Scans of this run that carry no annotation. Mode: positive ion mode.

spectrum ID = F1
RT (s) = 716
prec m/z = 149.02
Peak m/z | height
:-: | :-:
105.0337 | 35.9
107.9507 | 23.8
111.0445 | 1.0
115.9700 | 5.2
121.0285 | 15.3
125.9610 | 14.3
130.9664 | 48.9
131.0490 | 5.0
138.9858 | 2.6
149.0232 | 100.0
END

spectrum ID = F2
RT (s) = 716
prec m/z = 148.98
Peak m/z | height
:-: | :-:
105.0337 | 59.1
107.9507 | 43.6
115.9700 | 10.5
121.0284 | 26.1
125.9610 | 26.2
130.9663 | 84.0
131.0490 | 8.9
138.9858 | 4.3
148.9768 | 100.0
END

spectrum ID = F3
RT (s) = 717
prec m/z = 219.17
Peak m/z | height
:-: | :-:
154.9419 | 3.2
172.9407 | 3.9
172.9536 | 3.1
177.9324 | 9.5
190.9521 | 2.3
191.0585 | 8.5
194.9435 | 23.3
195.9078 | 7.4
195.9431 | 100.0
203.1435 | 11.8
213.9530 | 3.8
219.1740 | 90.1
END

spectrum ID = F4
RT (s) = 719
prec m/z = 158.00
Peak m/z | height
:-: | :-:
102.0916 | 4.0
106.9922 | 78.6
111.9686 | 19.2
125.0026 | 100.0
129.9784 | 4.8
139.9630 | 2.4
158.0033 | 3.8
END

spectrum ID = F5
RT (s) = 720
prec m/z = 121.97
Peak m/z | height
:-: | :-:
104.0091 | 2.8
107.0497 | 4.7
116.9663 | 100.0
END

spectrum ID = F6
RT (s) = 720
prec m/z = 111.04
Peak m/z | height
:-: | :-:
111.0443 | 72.9
111.0807 | 100.0
111.0920 | 13.0
END

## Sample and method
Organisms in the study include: Homo sapiens, Felis catus
MS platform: qExactive
This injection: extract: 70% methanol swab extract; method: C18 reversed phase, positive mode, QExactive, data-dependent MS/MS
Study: Fermentation Festival Samples GNPS
MassIVE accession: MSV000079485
